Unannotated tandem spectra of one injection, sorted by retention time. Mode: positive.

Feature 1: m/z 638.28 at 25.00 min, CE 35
[456.27]=4,
[457.26]=3,
[472.22]=4,
[473.23]=7,
[474.22]=11,
[475.30]=7,
[500.15]=4,
[591.39]=13,
[592.30]=21,
[602.40]=3,
[609.26]=18,
[610.21]=25,
[619.25]=54,
[620.21]=100

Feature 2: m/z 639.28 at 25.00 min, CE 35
[456.31]=3,
[457.26]=3,
[473.19]=4,
[474.25]=7,
[475.23]=10,
[476.19]=6,
[501.19]=4,
[592.43]=10,
[593.30]=23,
[603.27]=4,
[610.21]=11,
[611.24]=26,
[620.35]=35,
[621.24]=100

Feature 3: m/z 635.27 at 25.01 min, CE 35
[454.21]=5,
[470.24]=4,
[472.09]=17,
[473.20]=6,
[480.18]=5,
[481.31]=3,
[498.16]=5,
[589.25]=17,
[590.19]=14,
[599.29]=3,
[607.17]=26,
[608.35]=15,
[617.22]=100,
[618.25]=61

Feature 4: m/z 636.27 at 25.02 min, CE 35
[454.24]=5,
[455.28]=5,
[472.26]=13,
[473.15]=13,
[480.25]=4,
[481.23]=5,
[498.14]=5,
[499.14]=4,
[589.25]=12,
[590.23]=23,
[607.24]=21,
[608.21]=26,
[617.25]=60,
[618.22]=100

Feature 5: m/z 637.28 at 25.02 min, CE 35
[455.23]=4,
[456.31]=4,
[472.35]=6,
[473.21]=11,
[474.30]=9,
[482.28]=3,
[499.17]=4,
[500.24]=3,
[590.35]=9,
[591.28]=22,
[608.18]=16,
[609.27]=25,
[618.21]=45,
[619.22]=100

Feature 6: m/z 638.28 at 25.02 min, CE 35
[455.24]=3,
[456.34]=5,
[472.46]=4,
[473.23]=6,
[474.21]=11,
[475.31]=6,
[482.30]=3,
[500.23]=3,
[591.24]=12,
[592.27]=23,
[609.38]=18,
[610.36]=21,
[619.18]=48,
[620.22]=100

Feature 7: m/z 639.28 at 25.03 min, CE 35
[457.27]=4,
[473.23]=4,
[474.28]=9,
[475.22]=10,
[476.31]=4,
[483.21]=3,
[501.16]=3,
[592.16]=10,
[593.25]=20,
[603.30]=3,
[610.41]=17,
[611.35]=19,
[620.24]=42,
[621.21]=100

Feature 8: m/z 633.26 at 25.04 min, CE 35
[454.26]=7,
[455.26]=4,
[470.18]=3,
[471.46]=2,
[472.25]=15,
[473.22]=6,
[480.23]=5,
[498.16]=5,
[589.28]=18,
[590.31]=10,
[607.18]=24,
[608.25]=13,
[617.23]=100,
[618.23]=53

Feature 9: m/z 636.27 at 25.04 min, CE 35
[454.23]=4,
[455.23]=5,
[472.25]=13,
[473.17]=12,
[480.19]=4,
[481.23]=5,
[498.06]=5,
[499.22]=4,
[589.23]=10,
[590.27]=26,
[607.21]=17,
[608.21]=30,
[617.40]=69,
[618.27]=100

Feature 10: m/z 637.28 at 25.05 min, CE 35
[455.29]=3,
[456.20]=4,
[472.24]=5,
[473.34]=12,
[474.32]=8,
[482.27]=2,
[499.12]=3,
[500.28]=3,
[590.27]=9,
[591.32]=19,
[608.22]=12,
[609.20]=24,
[618.22]=38,
[619.24]=100

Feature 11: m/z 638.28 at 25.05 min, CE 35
[456.23]=4,
[457.26]=3,
[472.34]=3,
[473.24]=6,
[474.22]=10,
[475.22]=6,
[500.17]=4,
[501.24]=3,
[591.19]=10,
[592.34]=19,
[609.31]=15,
[610.26]=23,
[619.24]=37,
[620.17]=100

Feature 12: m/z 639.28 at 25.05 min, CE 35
[457.27]=4,
[473.28]=4,
[474.26]=7,
[475.26]=8,
[476.23]=5,
[483.13]=3,
[501.27]=3,
[592.44]=10,
[593.38]=17,
[609.72]=3,
[610.43]=15,
[611.26]=21,
[620.19]=37,
[621.25]=100

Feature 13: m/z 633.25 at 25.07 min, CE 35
[398.24]=3,
[454.26]=6,
[455.33]=3,
[470.19]=3,
[472.17]=14,
[473.27]=5,
[480.28]=4,
[498.07]=5,
[589.22]=17,
[590.30]=12,
[607.28]=25,
[608.28]=13,
[617.23]=100,
[618.21]=53

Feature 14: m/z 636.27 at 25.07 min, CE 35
[454.25]=5,
[455.31]=4,
[472.33]=14,
[473.25]=10,
[480.21]=4,
[481.25]=4,
[498.21]=4,
[499.15]=4,
[589.23]=11,
[590.28]=20,
[607.19]=17,
[608.28]=27,
[617.25]=58,
[618.21]=100

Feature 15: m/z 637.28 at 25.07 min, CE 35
[455.29]=6,
[471.40]=3,
[472.27]=5,
[473.23]=15,
[474.31]=8,
[481.23]=4,
[499.22]=5,
[500.21]=3,
[590.46]=16,
[591.33]=17,
[608.20]=27,
[609.30]=25,
[618.21]=80,
[619.28]=100

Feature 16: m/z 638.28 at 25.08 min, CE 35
[456.26]=4,
[472.21]=3,
[473.21]=6,
[474.20]=11,
[475.26]=6,
[482.24]=3,
[500.15]=4,
[591.27]=8,
[592.23]=20,
[602.36]=3,
[609.24]=15,
[610.20]=28,
[619.26]=45,
[620.22]=100

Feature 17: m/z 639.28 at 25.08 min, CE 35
[456.36]=3,
[457.32]=4,
[473.27]=5,
[474.23]=8,
[475.26]=9,
[476.32]=5,
[501.30]=3,
[592.30]=11,
[593.32]=18,
[609.70]=5,
[610.43]=18,
[611.27]=21,
[620.20]=48,
[621.28]=100

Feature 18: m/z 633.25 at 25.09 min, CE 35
[454.29]=6,
[455.21]=2,
[470.20]=3,
[472.23]=14,
[473.30]=6,
[480.20]=5,
[498.12]=6,
[589.19]=17,
[590.31]=12,
[606.64]=3,
[607.27]=23,
[608.25]=14,
[617.21]=100,
[618.21]=53

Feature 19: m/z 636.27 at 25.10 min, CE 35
[454.21]=4,
[455.23]=4,
[472.27]=12,
[473.21]=11,
[480.12]=2,
[481.29]=4,
[498.15]=4,
[499.13]=4,
[589.24]=8,
[590.32]=20,
[607.16]=16,
[608.32]=26,
[617.25]=50,
[618.21]=100

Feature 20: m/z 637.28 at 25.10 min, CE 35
[455.31]=6,
[456.27]=4,
[472.23]=7,
[473.27]=16,
[474.19]=8,
[481.24]=4,
[499.23]=5,
[500.18]=3,
[590.28]=15,
[591.31]=20,
[608.19]=28,
[609.26]=27,
[618.22]=87,
[619.20]=100

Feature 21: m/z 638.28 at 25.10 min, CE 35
[456.28]=5,
[472.21]=4,
[473.19]=7,
[474.29]=13,
[475.27]=7,
[482.28]=4,
[500.16]=4,
[501.21]=3,
[591.32]=11,
[592.30]=21,
[609.25]=18,
[610.22]=25,
[619.40]=67,
[620.27]=100

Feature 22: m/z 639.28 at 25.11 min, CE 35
[457.20]=3,
[473.14]=3,
[474.25]=6,
[475.25]=9,
[476.20]=4,
[501.25]=3,
[502.18]=2,
[592.49]=10,
[593.33]=15,
[603.29]=3,
[610.15]=12,
[611.24]=23,
[620.24]=30,
[621.23]=100

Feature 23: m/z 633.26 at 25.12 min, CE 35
[454.31]=4,
[470.21]=3,
[471.41]=2,
[472.21]=12,
[473.30]=5,
[480.24]=4,
[498.23]=4,
[589.24]=16,
[590.28]=10,
[599.21]=2,
[607.20]=24,
[608.31]=11,
[617.26]=100,
[618.20]=46

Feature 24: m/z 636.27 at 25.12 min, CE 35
[454.28]=4,
[455.21]=5,
[472.19]=13,
[473.23]=11,
[481.32]=4,
[498.12]=4,
[499.19]=4,
[589.24]=8,
[590.25]=22,
[600.26]=3,
[607.25]=18,
[608.16]=27,
[617.39]=69,
[618.25]=100

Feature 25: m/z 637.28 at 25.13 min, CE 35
[455.24]=4,
[472.40]=7,
[473.23]=10,
[474.29]=8,
[481.17]=4,
[499.11]=4,
[500.22]=4,
[590.36]=13,
[591.29]=17,
[601.32]=3,
[608.30]=20,
[609.27]=23,
[618.22]=62,
[619.22]=100

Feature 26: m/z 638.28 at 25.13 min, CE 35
[455.23]=3,
[456.29]=4,
[472.26]=3,
[473.21]=6,
[474.26]=11,
[475.32]=7,
[500.20]=4,
[591.36]=12,
[592.28]=18,
[602.31]=3,
[609.37]=19,
[610.35]=20,
[619.25]=54,
[620.19]=100

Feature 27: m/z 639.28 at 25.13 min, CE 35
[456.29]=3,
[457.23]=4,
[473.20]=5,
[474.28]=9,
[475.21]=10,
[476.32]=5,
[483.21]=3,
[501.20]=4,
[592.24]=15,
[593.24]=20,
[610.23]=20,
[611.22]=24,
[620.23]=67,
[621.26]=100

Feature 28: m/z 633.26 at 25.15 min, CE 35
[454.31]=5,
[455.22]=2,
[470.23]=3,
[472.25]=12,
[473.21]=5,
[480.18]=4,
[498.20]=4,
[589.29]=15,
[590.29]=10,
[599.17]=3,
[607.17]=19,
[608.30]=13,
[617.23]=100,
[618.23]=49

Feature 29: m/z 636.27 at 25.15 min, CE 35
[454.25]=3,
[455.22]=3,
[471.26]=3,
[472.26]=8,
[473.22]=8,
[481.27]=3,
[498.22]=4,
[499.24]=4,
[589.23]=6,
[590.28]=18,
[607.31]=11,
[608.33]=23,
[617.13]=32,
[618.21]=100

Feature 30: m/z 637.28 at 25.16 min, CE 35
[455.23]=4,
[456.23]=3,
[472.22]=4,
[473.25]=9,
[474.29]=8,
[499.24]=3,
[500.17]=3,
[590.22]=7,
[591.26]=18,
[608.15]=13,
[609.21]=23,
[617.65]=3,
[618.25]=33,
[619.23]=100

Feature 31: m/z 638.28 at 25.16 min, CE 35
[456.22]=3,
[472.40]=3,
[473.24]=5,
[474.30]=9,
[475.26]=5,
[500.23]=3,
[501.25]=3,
[591.29]=8,
[592.30]=19,
[602.28]=3,
[609.13]=13,
[610.22]=25,
[619.21]=33,
[620.22]=100

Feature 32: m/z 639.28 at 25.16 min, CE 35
[456.35]=2,
[457.26]=3,
[473.21]=3,
[474.29]=6,
[475.23]=6,
[476.20]=4,
[483.20]=3,
[592.45]=8,
[593.29]=16,
[603.39]=3,
[610.23]=11,
[611.24]=22,
[620.23]=30,
[621.23]=100

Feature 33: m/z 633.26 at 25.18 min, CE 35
[454.19]=4,
[455.32]=2,
[472.21]=11,
[473.30]=4,
[480.15]=4,
[498.18]=4,
[589.27]=12,
[590.26]=7,
[606.55]=3,
[607.23]=18,
[608.34]=11,
[615.21]=3,
[617.13]=100,
[618.33]=49

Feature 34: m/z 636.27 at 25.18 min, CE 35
[454.25]=4,
[455.27]=3,
[472.18]=11,
[473.22]=9,
[480.17]=3,
[481.18]=3,
[498.18]=4,
[499.22]=3,
[589.25]=9,
[590.29]=15,
[607.21]=16,
[608.29]=25,
[617.19]=54,
[618.23]=100

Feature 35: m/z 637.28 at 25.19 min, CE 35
[455.31]=4,
[472.24]=5,
[473.21]=11,
[474.29]=6,
[481.21]=3,
[499.21]=5,
[500.28]=3,
[590.25]=11,
[591.30]=16,
[601.33]=3,
[608.22]=18,
[609.21]=24,
[618.18]=61,
[619.26]=100

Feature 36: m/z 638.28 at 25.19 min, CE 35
[455.34]=2,
[456.32]=3,
[457.28]=2,
[473.18]=5,
[474.24]=7,
[475.22]=5,
[500.14]=2,
[501.30]=3,
[591.31]=6,
[592.39]=16,
[609.15]=10,
[610.28]=26,
[619.45]=32,
[620.29]=100

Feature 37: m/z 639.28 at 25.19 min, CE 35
[457.26]=4,
[473.29]=3,
[474.29]=6,
[475.22]=10,
[476.29]=5,
[501.20]=3,
[502.26]=3,
[592.49]=10,
[593.29]=21,
[603.28]=3,
[610.24]=11,
[611.23]=31,
[620.73]=68,
[621.35]=100

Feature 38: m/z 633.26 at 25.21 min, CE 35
[454.26]=3,
[472.25]=9,
[473.24]=4,
[480.28]=2,
[498.17]=3,
[589.24]=8,
[590.27]=7,
[599.28]=2,
[605.16]=2,
[607.14]=21,
[608.22]=11,
[615.28]=3,
[617.19]=100,
[618.24]=43

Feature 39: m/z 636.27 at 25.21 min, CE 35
[454.22]=2,
[455.36]=3,
[472.18]=6,
[473.27]=8,
[481.30]=3,
[498.17]=3,
[499.18]=3,
[589.38]=4,
[590.33]=13,
[600.31]=2,
[607.35]=10,
[608.24]=22,
[617.39]=25,
[618.23]=100

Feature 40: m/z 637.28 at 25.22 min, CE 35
[455.31]=4,
[472.22]=4,
[473.34]=12,
[474.26]=6,
[481.26]=3,
[482.26]=3,
[499.22]=5,
[590.30]=12,
[591.25]=14,
[607.67]=3,
[608.36]=22,
[609.29]=24,
[618.26]=70,
[619.19]=100

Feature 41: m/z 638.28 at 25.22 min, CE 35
[456.29]=3,
[473.23]=5,
[474.29]=9,
[475.22]=5,
[499.40]=3,
[500.24]=3,
[501.19]=3,
[591.33]=7,
[592.31]=16,
[608.62]=3,
[609.30]=15,
[610.24]=24,
[619.22]=45,
[620.24]=100

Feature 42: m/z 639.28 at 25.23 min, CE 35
[457.23]=2,
[473.17]=3,
[474.24]=5,
[475.22]=8,
[476.24]=4,
[500.32]=2,
[501.21]=2,
[592.50]=6,
[593.31]=14,
[603.26]=2,
[610.40]=11,
[611.36]=19,
[620.37]=25,
[621.26]=100

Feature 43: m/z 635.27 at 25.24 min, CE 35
[454.32]=3,
[472.29]=7,
[473.24]=3,
[480.15]=2,
[498.17]=3,
[499.23]=1,
[589.27]=9,
[590.26]=5,
[606.51]=4,
[607.32]=21,
[608.25]=9,
[615.14]=2,
[617.24]=100,
[618.22]=44

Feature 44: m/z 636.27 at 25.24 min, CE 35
[454.31]=2,
[455.28]=2,
[472.27]=4,
[473.25]=7,
[481.31]=2,
[498.17]=2,
[499.20]=3,
[589.30]=3,
[590.26]=11,
[600.30]=1,
[607.28]=6,
[608.23]=24,
[617.22]=16,
[618.28]=100

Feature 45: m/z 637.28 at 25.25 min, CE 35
[455.22]=2,
[456.30]=3,
[472.24]=3,
[473.25]=7,
[474.21]=7,
[482.16]=2,
[499.19]=3,
[500.16]=3,
[590.44]=6,
[591.30]=14,
[608.19]=12,
[609.27]=24,
[618.24]=29,
[619.20]=100

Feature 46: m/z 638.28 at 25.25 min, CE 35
[456.30]=2,
[457.20]=2,
[472.42]=2,
[473.25]=4,
[474.25]=7,
[475.34]=5,
[482.21]=2,
[500.23]=3,
[591.19]=6,
[592.29]=13,
[609.27]=11,
[610.34]=20,
[619.20]=33,
[620.25]=100

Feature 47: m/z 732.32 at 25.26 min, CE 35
[444.23]=45,
[445.21]=100,
[446.25]=41,
[447.30]=1,
[715.37]=4,
[716.29]=5

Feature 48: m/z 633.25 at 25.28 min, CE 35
[454.21]=3,
[472.22]=9,
[473.20]=3,
[480.19]=2,
[498.13]=3,
[589.27]=9,
[590.20]=7,
[599.19]=3,
[607.18]=21,
[608.26]=9,
[615.20]=3,
[616.67]=13,
[617.32]=100,
[618.24]=41

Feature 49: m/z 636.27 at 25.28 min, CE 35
[454.23]=2,
[455.34]=3,
[472.33]=7,
[473.27]=8,
[480.33]=2,
[481.29]=2,
[498.18]=2,
[499.30]=4,
[589.24]=4,
[590.28]=15,
[607.25]=9,
[608.26]=28,
[617.45]=44,
[618.27]=100

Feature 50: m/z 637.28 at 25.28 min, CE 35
[414.20]=5,
[456.14]=3,
[472.24]=3,
[473.25]=7,
[474.28]=5,
[482.34]=3,
[499.26]=3,
[590.53]=4,
[591.28]=13,
[601.38]=3,
[608.46]=10,
[609.27]=17,
[618.37]=38,
[619.24]=100

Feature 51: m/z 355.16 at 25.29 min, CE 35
[319.10]=3,
[337.00]=100,
[345.60]=2,
[346.24]=1

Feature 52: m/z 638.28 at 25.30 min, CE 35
[414.21]=3,
[415.21]=3,
[456.30]=3,
[473.22]=5,
[474.23]=8,
[475.25]=4,
[500.23]=4,
[501.18]=2,
[591.31]=6,
[592.32]=14,
[609.14]=14,
[610.27]=19,
[619.22]=52,
[620.27]=100

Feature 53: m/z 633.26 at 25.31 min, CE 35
[454.23]=4,
[468.20]=3,
[472.15]=15,
[473.31]=5,
[480.29]=3,
[498.07]=5,
[589.18]=7,
[590.23]=7,
[607.32]=17,
[608.27]=9,
[615.13]=4,
[616.60]=13,
[617.25]=100,
[618.23]=52

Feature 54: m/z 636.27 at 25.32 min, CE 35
[454.22]=3,
[455.21]=3,
[472.30]=15,
[473.26]=10,
[480.17]=3,
[481.27]=3,
[498.11]=4,
[499.14]=3,
[589.38]=6,
[590.33]=9,
[607.21]=13,
[608.25]=17,
[617.22]=51,
[618.24]=100

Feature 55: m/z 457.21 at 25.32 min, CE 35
[134.85]=4,
[173.23]=4,
[191.14]=24,
[192.19]=19,
[209.13]=51,
[210.19]=44,
[311.36]=6,
[421.50]=4,
[422.29]=14,
[430.26]=6,
[439.38]=20,
[440.06]=100,
[441.09]=4,
[449.05]=15

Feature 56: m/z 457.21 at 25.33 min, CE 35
[174.21]=3,
[191.07]=16,
[192.16]=23,
[193.21]=16,
[209.06]=36,
[210.07]=57,
[211.08]=38,
[312.17]=6,
[330.32]=3,
[415.20]=7,
[423.01]=12,
[440.31]=13,
[441.03]=100,
[450.05]=9

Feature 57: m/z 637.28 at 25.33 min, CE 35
[414.20]=20,
[455.20]=3,
[472.41]=8,
[473.25]=12,
[474.26]=8,
[481.21]=3,
[499.17]=4,
[500.21]=3,
[590.31]=5,
[591.30]=11,
[608.39]=14,
[609.26]=15,
[618.21]=62,
[619.19]=100

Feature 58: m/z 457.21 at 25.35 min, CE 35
[133.16]=1,
[135.10]=4,
[173.22]=6,
[174.29]=2,
[191.15]=34,
[192.13]=11,
[209.07]=100,
[210.06]=36,
[421.09]=3,
[421.99]=6,
[438.28]=4,
[439.00]=28,
[439.99]=24,
[441.21]=1

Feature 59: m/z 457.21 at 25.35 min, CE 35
[136.06]=4,
[191.17]=16,
[192.23]=26,
[193.20]=17,
[209.06]=33,
[210.10]=41,
[211.11]=41,
[312.23]=5,
[415.26]=12,
[423.03]=17,
[440.38]=21,
[441.11]=100,
[446.91]=4,
[449.50]=4

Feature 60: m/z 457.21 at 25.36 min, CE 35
[149.30]=15,
[255.31]=14,
[296.08]=14,
[299.54]=18,
[314.95]=22,
[339.47]=14,
[387.73]=26,
[395.33]=25,
[411.42]=24,
[413.12]=32,
[417.20]=48,
[425.68]=60,
[426.99]=35,
[439.22]=100

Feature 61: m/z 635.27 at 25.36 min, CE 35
[398.29]=4,
[454.21]=5,
[468.17]=4,
[472.24]=22,
[480.24]=5,
[498.29]=4,
[589.24]=6,
[606.70]=5,
[607.36]=9,
[617.22]=100,
[625.92]=1

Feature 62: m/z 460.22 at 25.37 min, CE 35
[175.26]=4,
[191.20]=6,
[192.14]=9,
[193.19]=20,
[194.21]=6,
[209.13]=19,
[210.10]=30,
[211.05]=44,
[212.05]=25,
[423.38]=3,
[424.14]=11,
[441.26]=20,
[441.98]=100,
[450.90]=3

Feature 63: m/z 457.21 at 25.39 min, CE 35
[133.16]=1,
[135.13]=4,
[173.23]=5,
[174.16]=2,
[191.13]=34,
[192.21]=10,
[209.04]=100,
[210.11]=36,
[248.98]=2,
[395.09]=2,
[421.08]=3,
[422.04]=4,
[438.95]=35,
[439.95]=23

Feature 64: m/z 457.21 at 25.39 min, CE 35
[136.05]=5,
[191.16]=15,
[192.17]=23,
[193.13]=20,
[209.11]=44,
[210.09]=72,
[211.15]=37,
[312.35]=5,
[397.00]=5,
[415.19]=7,
[423.12]=13,
[440.19]=11,
[441.12]=100,
[450.30]=4

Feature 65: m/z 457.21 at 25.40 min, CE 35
[191.05]=14,
[202.34]=12,
[220.31]=15,
[282.10]=14,
[285.97]=20,
[289.48]=12,
[335.08]=32,
[371.05]=26,
[383.38]=15,
[395.31]=13,
[415.40]=62,
[429.56]=9,
[439.32]=100,
[442.75]=33

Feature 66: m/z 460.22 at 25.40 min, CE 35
[191.09]=8,
[192.12]=15,
[193.19]=19,
[194.19]=10,
[209.04]=15,
[210.11]=35,
[211.07]=32,
[212.08]=19,
[331.18]=5,
[416.36]=6,
[424.20]=9,
[441.21]=31,
[442.07]=100,
[451.33]=6

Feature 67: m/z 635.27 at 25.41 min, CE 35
[398.16]=4,
[454.29]=5,
[468.30]=4,
[470.20]=1,
[472.21]=21,
[480.19]=5,
[498.16]=5,
[589.16]=6,
[606.23]=2,
[607.24]=12,
[617.19]=100,
[626.05]=1

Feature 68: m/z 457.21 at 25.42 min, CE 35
[135.13]=3,
[173.17]=5,
[174.30]=3,
[191.15]=38,
[192.24]=12,
[209.04]=100,
[210.06]=34,
[248.93]=6,
[250.03]=2,
[421.11]=6,
[422.05]=5,
[438.29]=16,
[439.04]=37,
[439.96]=30

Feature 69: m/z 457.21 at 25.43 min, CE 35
[174.28]=4,
[191.10]=21,
[192.09]=20,
[193.24]=12,
[209.08]=31,
[210.01]=42,
[211.17]=34,
[330.15]=5,
[415.34]=3,
[422.32]=4,
[423.22]=11,
[440.38]=21,
[441.08]=100,
[450.26]=5

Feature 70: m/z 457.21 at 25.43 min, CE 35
[282.54]=17,
[311.20]=20,
[349.56]=23,
[384.39]=22,
[394.64]=32,
[397.83]=25,
[415.47]=45,
[416.58]=29,
[420.61]=24,
[421.33]=18,
[430.74]=23,
[438.32]=29,
[439.42]=100,
[440.37]=33

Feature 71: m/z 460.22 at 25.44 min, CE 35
[175.15]=5,
[191.19]=9,
[192.22]=12,
[193.20]=18,
[194.11]=6,
[209.16]=13,
[210.08]=32,
[211.04]=39,
[212.12]=18,
[330.23]=6,
[331.23]=8,
[424.16]=13,
[441.37]=16,
[442.17]=100

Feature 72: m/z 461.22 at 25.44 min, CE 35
[192.15]=7,
[193.22]=14,
[194.23]=7,
[195.16]=9,
[208.78]=6,
[210.04]=14,
[211.14]=25,
[212.11]=19,
[213.05]=11,
[332.14]=9,
[424.96]=17,
[442.46]=32,
[443.22]=100,
[451.73]=11

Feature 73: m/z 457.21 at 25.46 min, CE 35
[135.08]=5,
[173.16]=9,
[191.06]=53,
[192.14]=13,
[209.06]=92,
[210.02]=26,
[248.97]=22,
[250.00]=3,
[403.18]=2,
[421.08]=12,
[422.07]=5,
[437.78]=12,
[438.86]=100,
[439.97]=34

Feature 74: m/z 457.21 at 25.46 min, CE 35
[191.26]=12,
[192.24]=24,
[193.24]=9,
[209.10]=12,
[210.06]=22,
[211.06]=22,
[311.92]=8,
[330.13]=8,
[413.21]=5,
[415.36]=6,
[423.15]=19,
[440.36]=26,
[441.10]=100,
[442.09]=7

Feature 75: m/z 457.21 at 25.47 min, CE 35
[276.12]=17,
[295.35]=16,
[305.16]=31,
[322.42]=26,
[352.41]=14,
[395.13]=22,
[397.06]=17,
[412.91]=15,
[416.50]=24,
[421.51]=29,
[427.36]=31,
[439.41]=100,
[440.69]=16,
[448.13]=51

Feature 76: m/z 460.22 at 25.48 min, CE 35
[192.11]=11,
[193.28]=7,
[194.19]=7,
[209.13]=8,
[210.20]=19,
[211.14]=14,
[212.07]=9,
[313.16]=6,
[330.25]=5,
[331.25]=8,
[424.21]=11,
[441.43]=27,
[442.10]=100,
[451.03]=12

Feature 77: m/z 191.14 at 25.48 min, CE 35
[71.07]=6,
[85.09]=7,
[97.12]=6,
[107.16]=10,
[109.04]=23,
[121.04]=41,
[123.05]=9,
[131.15]=8,
[133.03]=12,
[135.13]=17,
[147.08]=23,
[149.09]=16,
[163.22]=4,
[173.15]=100

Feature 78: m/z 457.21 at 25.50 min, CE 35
[173.17]=6,
[191.08]=48,
[192.25]=8,
[209.03]=54,
[210.12]=12,
[248.96]=25,
[395.17]=2,
[402.97]=4,
[420.94]=12,
[422.12]=5,
[437.20]=3,
[437.89]=13,
[438.89]=100,
[440.05]=25

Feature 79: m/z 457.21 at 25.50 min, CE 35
[191.17]=12,
[192.18]=14,
[193.31]=8,
[209.09]=17,
[210.10]=23,
[211.21]=20,
[312.21]=7,
[405.21]=5,
[415.33]=9,
[423.14]=11,
[440.45]=22,
[441.15]=100,
[442.31]=4,
[450.32]=7

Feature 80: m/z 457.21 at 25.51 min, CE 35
[209.24]=23,
[250.43]=17,
[280.42]=56,
[285.46]=23,
[356.99]=27,
[371.02]=31,
[376.22]=22,
[400.37]=24,
[413.39]=20,
[414.38]=18,
[415.29]=100,
[438.99]=100,
[439.70]=35,
[449.08]=53

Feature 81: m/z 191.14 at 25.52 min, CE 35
[70.99]=5,
[85.02]=7,
[97.09]=6,
[107.12]=10,
[109.08]=21,
[121.10]=37,
[123.05]=9,
[131.16]=7,
[133.07]=11,
[135.07]=17,
[147.27]=20,
[149.11]=14,
[163.17]=6,
[173.15]=100

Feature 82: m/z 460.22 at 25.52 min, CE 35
[192.13]=5,
[193.19]=8,
[209.22]=5,
[211.18]=9,
[212.26]=8,
[297.31]=5,
[331.09]=5,
[406.35]=4,
[414.12]=7,
[416.28]=8,
[424.19]=14,
[440.61]=4,
[441.96]=100,
[451.02]=14

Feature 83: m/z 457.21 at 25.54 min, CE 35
[173.12]=5,
[191.14]=38,
[192.11]=8,
[209.07]=56,
[210.18]=13,
[248.89]=22,
[249.99]=3,
[403.17]=3,
[420.92]=11,
[421.99]=6,
[437.58]=5,
[438.83]=100,
[440.04]=30,
[441.21]=4

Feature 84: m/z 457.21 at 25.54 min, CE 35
[191.08]=10,
[192.14]=14,
[193.13]=11,
[209.04]=15,
[210.07]=25,
[211.07]=24,
[249.90]=3,
[396.76]=4,
[405.18]=3,
[423.11]=18,
[440.44]=35,
[441.14]=100,
[449.86]=5,
[450.83]=5

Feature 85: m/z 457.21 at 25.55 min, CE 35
[191.26]=25,
[209.23]=10,
[216.18]=8,
[291.68]=7,
[309.99]=6,
[318.90]=9,
[347.10]=7,
[411.39]=9,
[413.75]=34,
[415.03]=31,
[421.31]=17,
[429.08]=7,
[439.16]=100,
[447.72]=16

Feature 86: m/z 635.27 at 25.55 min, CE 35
[454.28]=2,
[468.29]=1,
[472.30]=5,
[479.48]=1,
[480.36]=6,
[497.30]=4,
[498.22]=9,
[589.18]=6,
[606.52]=3,
[607.27]=14,
[617.14]=100,
[625.98]=1

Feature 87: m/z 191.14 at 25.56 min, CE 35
[71.09]=5,
[85.06]=7,
[97.15]=5,
[107.07]=9,
[109.06]=26,
[121.07]=36,
[123.13]=8,
[131.06]=9,
[133.13]=10,
[135.12]=19,
[147.08]=22,
[149.14]=16,
[163.10]=6,
[173.14]=100

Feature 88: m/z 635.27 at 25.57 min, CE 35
[472.26]=8,
[480.21]=8,
[496.21]=8,
[497.36]=6,
[498.18]=11,
[589.26]=5,
[605.33]=9,
[606.25]=6,
[607.23]=19,
[608.36]=9,
[615.22]=15,
[616.67]=34,
[617.31]=100,
[618.21]=50

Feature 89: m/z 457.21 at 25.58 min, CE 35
[191.15]=14,
[192.18]=5,
[209.14]=17,
[210.19]=17,
[293.20]=6,
[311.30]=6,
[318.35]=4,
[412.12]=4,
[414.21]=3,
[422.22]=11,
[440.08]=100,
[441.22]=4,
[446.62]=4,
[449.05]=13

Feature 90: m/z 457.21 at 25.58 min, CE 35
[191.11]=6,
[192.17]=8,
[193.24]=6,
[208.37]=6,
[209.24]=12,
[210.15]=12,
[211.17]=15,
[415.30]=6,
[423.15]=16,
[439.73]=7,
[441.12]=100,
[444.96]=9,
[449.97]=16,
[450.65]=8

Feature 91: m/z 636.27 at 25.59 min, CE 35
[469.20]=2,
[472.28]=3,
[473.21]=4,
[480.26]=3,
[481.16]=4,
[498.32]=6,
[499.27]=7,
[589.23]=2,
[590.21]=7,
[607.46]=8,
[608.29]=19,
[617.49]=30,
[618.20]=100,
[626.92]=2

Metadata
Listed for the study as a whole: Physcomitrium patens, blank sample
Acquired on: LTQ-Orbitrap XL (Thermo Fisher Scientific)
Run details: treatment: 14C treatment; strain: Gransden; tissue: gametophore
Study: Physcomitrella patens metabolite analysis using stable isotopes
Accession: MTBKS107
